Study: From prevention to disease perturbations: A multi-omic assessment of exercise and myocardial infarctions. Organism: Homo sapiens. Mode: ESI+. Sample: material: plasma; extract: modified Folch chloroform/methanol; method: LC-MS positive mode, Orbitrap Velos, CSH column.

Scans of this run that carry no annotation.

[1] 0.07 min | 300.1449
107.114=0.06 177.112=0.13 182.103=0.05 199.139=0.14 201.097=0.09 202.155=0.05 210.228=0.07 222.249=0.06 239.971=0.31 242.078=0.07 254.181=0.17 256.089=0.06 264.190=0.09 265.284=0.06 276.892=0.09 282.006=1.00 283.117=0.97 290.926=0.09

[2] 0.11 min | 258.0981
99.056=0.08 106.082=0.21 112.081=0.10 138.032=0.14 167.997=0.15 182.146=0.15 195.013=0.08 197.150=0.27 199.116=0.07 201.115=0.17 211.134=0.07 214.154=0.08 215.841=0.09 216.877=0.19 221.244=0.13 230.981=0.14 239.982=0.84 241.058=1.00

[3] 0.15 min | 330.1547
145.106=0.51 171.214=0.23 186.089=1.00 187.178=0.25 197.183=0.36 207.101=0.27 211.003=0.46 213.135=0.23 245.135=0.46 252.971=0.37 258.162=0.61 269.253=0.23 270.230=0.38 272.050=0.45 302.077=0.26 311.216=0.47 312.119=0.64 313.159=0.69

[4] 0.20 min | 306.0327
120.982=0.19 138.993=0.26 148.988=0.13 164.921=0.03 226.886=0.02 247.979=0.01 265.990=0.05 275.986=0.03 288.023=0.01 306.033=1.00

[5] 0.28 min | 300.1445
95.087=0.07 122.106=0.09 168.083=0.26 179.165=0.07 198.914=0.17 203.039=0.13 216.107=0.17 221.069=0.08 235.921=0.13 237.733=0.15 240.067=0.09 241.290=0.30 241.958=0.11 254.203=0.48 269.304=0.11 272.241=0.16 282.180=0.86 283.100=1.00

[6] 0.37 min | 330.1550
145.070=0.65 178.148=0.17 186.037=1.00 187.170=0.35 196.949=0.48 199.132=0.17 207.096=0.57 211.081=0.53 245.111=0.26 246.122=0.15 258.168=0.43 260.259=0.13 269.308=0.26 272.197=0.21 273.207=0.14 288.992=0.20 293.162=0.18 312.238=0.57

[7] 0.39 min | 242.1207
81.036=0.17 121.015=0.17 127.100=0.10 145.085=0.04 182.183=0.25 185.059=0.07 197.824=0.14 200.009=0.34 212.074=0.19 224.192=1.00 225.034=0.25 227.134=0.08

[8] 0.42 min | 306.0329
120.982=0.18 138.993=0.27 148.988=0.14 164.921=0.03 226.885=0.02 247.978=0.01 265.990=0.05 275.986=0.03 288.022=0.01 306.032=1.00

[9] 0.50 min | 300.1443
80.934=0.11 151.177=0.07 153.992=0.05 167.981=0.07 198.208=0.08 211.036=0.08 214.881=0.10 237.029=0.13 240.138=0.07 241.169=0.05 254.190=0.10 256.091=0.10 257.176=0.06 258.111=0.13 258.779=0.08 274.861=0.09 282.055=0.88 283.250=1.00

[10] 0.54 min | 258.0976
162.184=0.14 173.077=0.12 182.070=0.12 187.229=0.07 196.795=0.07 198.043=0.07 200.039=0.23 210.129=0.14 216.108=0.15 216.861=0.09 231.262=0.17 239.170=0.20 240.125=1.00 241.227=0.59

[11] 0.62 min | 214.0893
158.064=0.28 168.200=0.11 169.149=0.18 170.172=0.07 171.103=0.12 171.930=0.07 173.178=0.08 177.196=0.16 186.186=0.16 195.201=0.14 196.133=1.00 197.149=0.20 205.019=0.10

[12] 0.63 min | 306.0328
120.982=0.17 138.993=0.28 148.988=0.13 164.921=0.04 226.886=0.02 247.979=0.01 265.990=0.06 275.985=0.03 288.023=0.02 306.032=1.00

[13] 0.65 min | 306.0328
151.982=0.13 157.023=0.10 179.134=0.19 193.109=0.10 216.230=0.12 219.115=0.09 221.018=0.27 233.056=0.09 243.074=0.18 247.004=0.30 248.088=0.48 249.184=0.09 261.956=0.25 269.180=0.16 274.287=0.09 279.028=0.17 288.259=1.00 289.068=0.63

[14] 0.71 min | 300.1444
106.101=0.06 127.920=0.05 147.040=0.07 168.100=0.06 171.108=0.05 177.134=0.11 187.143=0.05 199.194=0.06 214.867=0.06 227.170=0.08 237.054=0.09 240.029=0.15 242.099=0.16 257.209=0.10 270.279=0.07 281.166=0.23 282.222=1.00 283.280=0.75

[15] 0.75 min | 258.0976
113.105=0.05 116.061=0.11 142.114=0.06 186.123=0.14 197.247=0.15 199.222=0.07 200.056=0.06 201.237=0.27 212.265=0.11 213.054=0.05 226.104=0.09 239.152=0.31 240.168=0.29 241.190=1.00

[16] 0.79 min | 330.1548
133.108=0.12 145.127=0.25 186.094=1.00 187.165=0.09 207.163=0.11 211.096=0.29 237.025=0.13 244.974=0.18 251.118=0.09 272.226=0.24 287.778=0.09 288.942=0.13 295.202=0.18 302.832=0.14 307.150=0.24 311.363=0.26 312.238=0.43 313.242=0.43

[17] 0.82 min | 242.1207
114.136=0.10 135.017=0.17 142.123=0.20 145.135=0.07 153.991=0.07 157.041=0.17 173.183=0.20 181.995=1.00 183.192=0.16 196.022=0.43 200.118=0.26 200.918=0.20 206.124=0.47 224.117=0.88 225.169=0.48

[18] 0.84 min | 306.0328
120.982=0.08 138.993=0.13 148.988=0.07 164.922=0.02 226.885=0.01 247.981=0.01 265.989=0.03 275.986=0.02 288.023=0.01 306.032=1.00

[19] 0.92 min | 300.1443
106.021=0.05 128.908=0.05 141.088=0.05 157.097=0.07 165.014=0.06 180.189=0.08 200.258=0.08 214.188=0.08 225.059=0.17 241.160=0.08 242.160=0.12 254.219=0.12 259.003=0.09 264.255=0.09 270.179=0.07 281.218=0.07 282.220=0.57 283.210=1.00

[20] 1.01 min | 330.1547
186.074=1.00 187.225=0.28 207.075=0.25 210.953=0.45 213.088=0.14 218.091=0.21 244.981=0.20 254.055=0.23 258.049=0.15 268.177=0.20 269.198=0.32 272.100=0.36 286.074=0.25 289.018=0.13 294.986=0.14 311.194=0.17 312.234=0.76 313.131=0.39

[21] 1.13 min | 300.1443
123.924=0.06 129.019=0.15 168.001=0.10 197.172=0.06 210.189=0.06 211.241=0.12 213.192=0.05 215.132=0.08 223.178=0.06 232.042=0.07 242.751=0.09 253.233=0.06 256.945=0.06 265.272=0.13 268.115=0.10 272.264=0.09 282.086=0.43 283.052=1.00

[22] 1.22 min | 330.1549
73.013=0.10 137.098=0.11 145.157=0.16 164.892=0.22 186.073=0.41 194.099=0.15 210.065=0.13 213.159=0.20 229.208=0.15 244.933=0.12 254.206=0.14 258.193=0.17 269.932=0.14 271.311=0.13 273.258=0.12 288.209=0.11 312.097=1.00 313.221=0.62

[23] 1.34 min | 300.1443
124.125=0.06 157.080=0.20 170.922=0.06 179.106=0.13 214.922=0.08 225.265=0.06 236.971=0.06 240.162=0.07 242.159=0.24 253.086=0.12 258.902=0.15 266.060=0.18 267.020=0.06 273.305=0.07 281.185=0.23 282.272=0.48 283.228=1.00 292.164=0.15

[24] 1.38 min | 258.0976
118.059=0.19 129.053=0.09 160.061=0.12 173.083=0.08 186.132=0.25 199.166=0.39 200.120=0.11 210.987=0.25 213.253=0.14 215.246=0.21 216.031=0.10 216.993=0.34 239.170=0.42 240.180=0.65 241.015=1.00 241.866=0.09 248.988=0.17

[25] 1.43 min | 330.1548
145.095=0.56 186.160=1.00 207.123=0.43 211.008=0.44 229.138=0.22 240.297=0.21 258.135=0.23 266.192=0.36 267.336=0.25 269.218=0.32 270.112=0.90 272.157=0.85 287.967=0.27 289.095=0.29 293.928=0.29 312.101=0.93 313.179=0.72 314.722=0.26

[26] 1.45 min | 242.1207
107.047=0.22 111.039=0.15 113.023=0.23 179.075=0.05 182.094=0.85 185.217=0.05 197.907=0.25 200.136=0.55 201.075=0.24 205.955=1.00 214.120=0.23 224.120=0.78 225.122=0.71

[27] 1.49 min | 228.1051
57.006=0.12 97.105=0.06 121.007=0.07 141.929=0.14 154.900=0.08 165.062=0.18 168.119=0.27 186.128=0.10 187.168=0.31 193.181=0.36 200.014=0.25 210.178=1.00 211.114=0.61

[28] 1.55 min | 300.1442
106.143=0.15 167.917=0.11 179.120=0.11 185.944=0.12 193.160=0.09 205.025=0.09 219.009=0.14 226.031=0.08 237.919=0.08 240.087=0.40 242.239=0.29 256.018=0.08 265.114=0.19 272.140=0.24 280.268=0.09 281.207=0.16 282.174=0.83 283.253=1.00

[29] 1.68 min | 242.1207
81.078=0.13 121.018=0.07 156.181=0.18 167.184=0.25 182.096=0.37 183.015=0.26 185.067=0.04 196.198=0.33 199.056=0.14 200.035=0.12 200.777=0.13 205.887=0.04 224.149=1.00 225.005=0.15 227.099=0.07

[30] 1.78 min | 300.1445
106.071=0.12 111.038=0.09 165.149=0.05 207.261=0.07 222.142=0.16 237.136=0.16 238.011=0.06 239.274=0.09 240.104=0.15 240.801=0.05 254.079=0.12 254.960=0.08 259.939=0.15 264.222=0.17 272.158=0.31 273.078=0.07 282.037=1.00 283.150=0.69

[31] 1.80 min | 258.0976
104.100=0.13 106.083=0.08 147.010=0.48 171.199=0.14 172.982=0.11 175.177=0.17 184.179=0.14 197.205=0.40 198.028=0.20 205.045=0.08 212.124=0.25 213.235=0.22 216.976=0.23 226.278=0.08 227.057=0.13 234.984=0.21 240.038=0.80 241.148=1.00

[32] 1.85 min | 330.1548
157.022=0.12 178.220=0.13 186.135=0.81 187.177=0.33 232.015=0.12 244.054=0.16 245.271=0.14 247.092=0.28 254.091=0.17 259.278=0.16 269.199=0.41 274.188=0.11 284.277=0.14 288.949=0.69 292.243=0.15 302.094=0.13 312.246=0.42 313.226=1.00

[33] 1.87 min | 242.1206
113.036=0.05 157.035=0.34 160.052=0.36 182.178=1.00 183.092=0.21 184.195=0.10 185.084=0.09 196.165=0.22 200.049=0.18 201.107=0.50 206.069=0.08 209.041=0.09 212.253=0.16 214.096=0.12 215.014=0.09 224.063=0.82 225.220=0.65

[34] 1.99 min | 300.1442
182.235=0.20 192.130=0.13 192.992=0.15 196.191=0.09 211.933=0.16 226.226=0.10 227.088=0.11 240.205=0.09 241.189=0.15 244.027=0.13 253.206=0.08 254.274=0.17 255.306=0.13 257.010=0.08 258.938=0.20 281.102=0.19 282.175=0.70 283.190=1.00

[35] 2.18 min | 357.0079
247.304=0.20 269.200=0.09 294.005=0.21 294.956=0.48 295.943=0.19 296.970=0.71 298.116=0.16 299.163=0.33 309.996=0.37 310.960=0.88 312.027=0.17 313.089=0.22 314.202=0.10 338.189=0.39 339.084=1.00 340.173=0.34 347.917=0.23 348.820=0.25

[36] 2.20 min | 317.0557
214.190=0.08 270.979=1.00 271.708=0.03 288.984=0.51 298.986=0.93

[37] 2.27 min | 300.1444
129.172=0.03 171.144=0.05 196.069=0.04 199.164=0.03 228.072=0.04 240.985=0.04 254.160=0.04 256.100=0.18 268.146=0.04 271.160=0.05 272.079=0.14 273.256=0.05 281.153=0.05 282.093=0.31 283.135=1.00 285.134=0.07

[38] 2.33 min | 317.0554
122.105=0.17 201.125=0.35 202.143=0.05 214.136=0.09 230.182=0.08 257.207=0.04 261.201=0.04 271.010=0.66 272.022=0.04 275.270=0.04 281.176=0.05 285.173=0.06 288.218=0.09 289.138=0.24 298.083=0.30 299.095=1.00 300.184=0.05 301.182=0.09

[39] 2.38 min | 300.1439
171.121=0.05 241.272=0.06 282.174=0.20 283.129=1.00

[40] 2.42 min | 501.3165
309.189=0.13 371.230=0.11 376.149=0.11 381.174=0.13 385.013=0.30 414.227=0.12 415.227=0.25 425.268=0.21 441.103=0.24 442.363=0.13 443.281=0.70 457.212=0.16 464.923=0.20 466.140=0.23 469.212=0.23 483.287=1.00 484.354=0.45 493.105=0.14

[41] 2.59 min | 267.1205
89.083=0.05 103.130=0.07 117.085=0.09 133.110=0.13 147.151=0.13 176.096=0.08 179.151=0.17 184.966=0.93 191.136=0.19 193.164=0.14 203.119=0.08 207.143=0.17 209.018=1.00 221.231=0.08 225.158=0.06 231.149=0.07 235.143=0.22 249.212=0.77

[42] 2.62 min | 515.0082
104.992=0.33 186.995=1.00 268.998=0.49

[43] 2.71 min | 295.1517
101.111=0.08 103.113=0.23 123.077=0.13 161.087=0.31 175.164=0.07 181.087=0.11 209.127=0.11 219.199=0.16 221.214=0.44 235.227=0.08 236.285=0.06 237.175=0.25 239.065=0.20 249.288=0.13 253.083=0.12 259.237=0.11 263.236=0.10 277.195=1.00

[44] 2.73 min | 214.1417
136.948=0.14 138.005=0.06 145.097=0.04 151.079=1.00 155.020=0.26 156.133=0.05 177.084=0.05 182.131=0.04 195.118=0.28 196.188=0.29 197.182=0.18

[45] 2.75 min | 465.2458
209.172=0.25 220.926=0.13 237.040=0.36 253.032=0.20 255.088=0.24 301.223=0.18 307.212=0.19 380.830=0.16 383.094=0.50 405.223=0.18 407.098=0.20 420.944=0.38 430.390=0.21 446.496=0.64 447.257=1.00 448.188=0.40 456.216=0.26 456.854=0.34

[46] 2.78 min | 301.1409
135.137=0.11 139.144=0.13 157.121=0.26 171.115=0.23 172.221=0.22 203.170=0.49 215.127=0.52 237.300=0.11 240.275=0.17 241.247=0.22 242.181=0.16 243.228=0.79 245.071=0.23 255.151=0.40 257.168=0.36 282.196=0.25 283.135=1.00 284.156=0.27

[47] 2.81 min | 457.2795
125.068=0.04 171.062=0.13 201.087=0.07 211.094=0.06 229.093=0.63 257.121=0.75 269.125=0.18 297.184=0.04 325.213=0.09 343.206=0.04 371.161=0.14 399.211=1.00 421.312=0.04 439.192=0.37

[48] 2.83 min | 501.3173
114.097=0.03 118.015=0.03 128.953=0.20 129.091=0.06 145.827=0.03 158.090=0.03 164.921=0.06 171.101=0.06 178.967=0.04 186.981=0.03 212.961=0.04 244.164=0.05 362.064=0.04 366.429=0.03 414.257=0.06 419.093=0.04 441.081=0.14 501.324=1.00

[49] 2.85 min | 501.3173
255.058=0.09 285.762=0.17 295.047=0.11 325.310=0.09 397.156=0.12 413.214=0.12 414.330=0.18 415.312=0.26 419.020=0.16 441.014=0.33 442.081=0.14 443.209=0.37 465.177=0.12 469.096=0.13 483.123=0.80 484.270=1.00 492.375=0.68 493.192=0.10

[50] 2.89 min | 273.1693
169.079=0.05 187.091=0.11 215.099=0.14 255.145=1.00

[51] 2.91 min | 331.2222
128.953=0.05 145.104=0.56 182.063=0.05 186.058=1.00 187.061=0.10 211.001=0.08 258.098=0.09 275.088=0.04

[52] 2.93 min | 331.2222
145.083=0.08 186.126=0.19 187.197=0.13 203.094=0.10 210.977=0.20 215.077=0.08 243.173=0.12 249.055=0.18 252.991=0.24 254.986=0.27 271.159=0.14 273.244=0.20 275.269=0.18 285.118=0.17 287.214=0.13 299.217=0.20 313.194=1.00 314.186=0.29

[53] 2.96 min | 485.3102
125.073=0.03 171.111=0.18 211.125=0.06 221.133=0.03 229.133=0.40 239.133=0.05 257.133=0.47 297.187=0.19 399.174=0.77 409.214=0.03 427.218=1.00 449.265=0.08 467.259=0.34

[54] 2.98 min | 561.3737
416.313=0.08 441.177=0.18 463.314=0.10 476.193=0.24 478.899=0.14 485.212=0.21 501.178=0.34 502.442=0.11 503.204=0.30 516.482=0.10 525.194=0.09 526.320=0.29 529.327=0.15 542.541=0.20 543.335=1.00 544.385=0.41 552.331=0.11 552.975=0.08

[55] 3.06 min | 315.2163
171.085=0.22 211.103=0.07 229.103=1.00 239.146=0.04 255.144=0.15 256.181=0.03 257.166=0.62 297.183=0.10

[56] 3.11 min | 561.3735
288.308=0.10 333.147=0.08 413.315=0.08 442.318=0.09 460.913=0.08 485.355=0.34 489.242=0.21 501.200=0.29 502.551=0.12 503.307=0.13 525.228=0.08 526.347=0.12 530.558=0.12 537.775=0.10 542.421=0.29 543.211=1.00 544.221=0.40 561.366=0.24

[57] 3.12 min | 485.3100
125.063=0.03 171.086=0.18 211.119=0.06 229.112=0.40 239.120=0.05 257.147=0.46 297.152=0.19 399.205=0.75 409.210=0.03 427.215=1.00 449.241=0.08 467.282=0.37

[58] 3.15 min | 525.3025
211.130=0.04 269.157=0.07 297.161=1.00 337.176=0.60 439.364=0.04 467.298=0.19 507.297=0.44 508.304=0.05

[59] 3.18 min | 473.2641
215.095=0.12 241.080=0.13 257.221=0.10 357.075=0.18 375.043=0.11 383.218=0.12 387.239=0.29 412.345=0.09 413.356=0.11 415.195=0.83 427.293=0.10 429.262=0.20 431.489=0.11 437.220=0.19 454.222=0.47 455.267=1.00 456.126=0.24 464.407=0.15

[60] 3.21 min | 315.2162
171.076=0.22 211.125=0.07 229.104=1.00 239.156=0.03 257.152=0.61 297.145=0.10

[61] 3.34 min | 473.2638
133.138=0.14 206.935=0.09 251.291=0.16 298.049=0.10 345.014=0.17 361.252=0.10 369.259=0.10 385.342=0.10 386.358=0.12 387.160=0.20 391.050=0.19 397.140=0.16 405.252=0.14 413.020=0.33 414.784=0.51 415.416=0.54 455.220=1.00 456.287=0.18

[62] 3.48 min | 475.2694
119.008=0.06 194.943=0.06 303.146=0.09 325.141=0.23 340.897=0.07 351.332=0.32 357.164=0.06 399.041=0.08 411.942=0.11 415.166=1.00 416.171=0.52 417.065=0.18 429.371=0.08 431.082=0.10 439.240=0.09 443.152=0.17 456.230=0.20 457.239=0.25

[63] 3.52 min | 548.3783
343.277=0.03 443.151=0.05 463.031=0.04 485.317=0.05 488.137=0.06 491.143=0.04 512.487=0.06 513.343=0.55 529.727=0.07 530.517=0.30 531.416=1.00

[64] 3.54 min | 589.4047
175.112=0.17 257.275=0.12 313.000=0.12 332.051=0.11 469.282=0.59 491.319=0.12 503.142=0.15 513.548=0.18 529.084=0.33 530.263=0.23 531.157=0.53 545.261=0.31 553.091=0.32 554.248=0.15 560.266=0.16 570.558=0.38 571.342=1.00 572.558=0.23

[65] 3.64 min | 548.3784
415.198=0.09 443.211=0.05 484.192=0.03 488.445=0.04 502.608=0.04 512.232=0.03 513.451=0.62 529.726=0.04 530.502=0.25 531.377=1.00 539.853=0.04

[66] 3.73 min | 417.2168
119.033=1.00 120.032=0.64 127.015=0.08 128.004=0.03 133.034=0.05 134.080=0.03 277.053=0.04 278.119=0.06 295.098=0.10 296.071=0.17

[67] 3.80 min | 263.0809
129.131=0.15 133.070=0.18 135.032=0.14 165.011=0.08 173.190=0.14 185.009=0.07 188.989=0.13 191.158=0.08 193.244=0.26 197.117=0.07 203.135=0.15 205.217=0.17 215.214=0.09 217.202=0.07 221.189=0.26 226.924=0.20 235.164=0.18 245.242=1.00

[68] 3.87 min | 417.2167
119.045=1.00 120.048=0.62 127.007=0.08 133.034=0.05 134.081=0.03 278.071=0.05 295.094=0.10 296.094=0.18

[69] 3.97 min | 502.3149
281.189=0.04 397.111=0.05 415.172=1.00 444.108=0.04 467.281=0.03 484.333=0.05 485.317=0.28

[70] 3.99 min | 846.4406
353.260=0.34 437.183=0.83 438.161=0.47 441.215=0.30 448.927=0.16 485.505=0.31 498.472=0.22 532.116=0.18 548.585=0.21 748.435=0.19 771.292=0.17 783.431=0.43 786.261=0.53 787.378=0.41 788.588=1.00 810.361=0.38 811.446=0.91 829.297=0.76

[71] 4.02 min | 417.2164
91.083=0.04 119.079=1.00 120.040=0.62 126.986=0.07 128.018=0.03 133.025=0.05 277.079=0.03 278.089=0.05 295.118=0.11 296.077=0.17

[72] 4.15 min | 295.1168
97.030=0.17 127.005=0.15 133.037=1.00 145.043=0.12 151.028=0.25 229.013=0.05 247.198=0.04 277.108=0.93

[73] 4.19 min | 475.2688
119.138=0.13 215.053=0.05 228.938=0.05 277.094=0.09 281.135=0.05 295.140=0.07 296.062=0.06 341.026=0.27 397.159=0.06 408.035=0.04 415.297=0.98 416.245=1.00 417.477=0.14 429.085=0.04 438.504=0.06 456.106=0.06 457.376=0.06 466.337=0.08

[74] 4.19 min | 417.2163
118.061=0.04 119.085=1.00 120.089=0.53 121.091=0.06 131.923=0.04 215.128=0.06 216.130=0.06 229.141=0.07 230.148=0.07 244.163=0.05 321.125=0.04 395.880=0.04
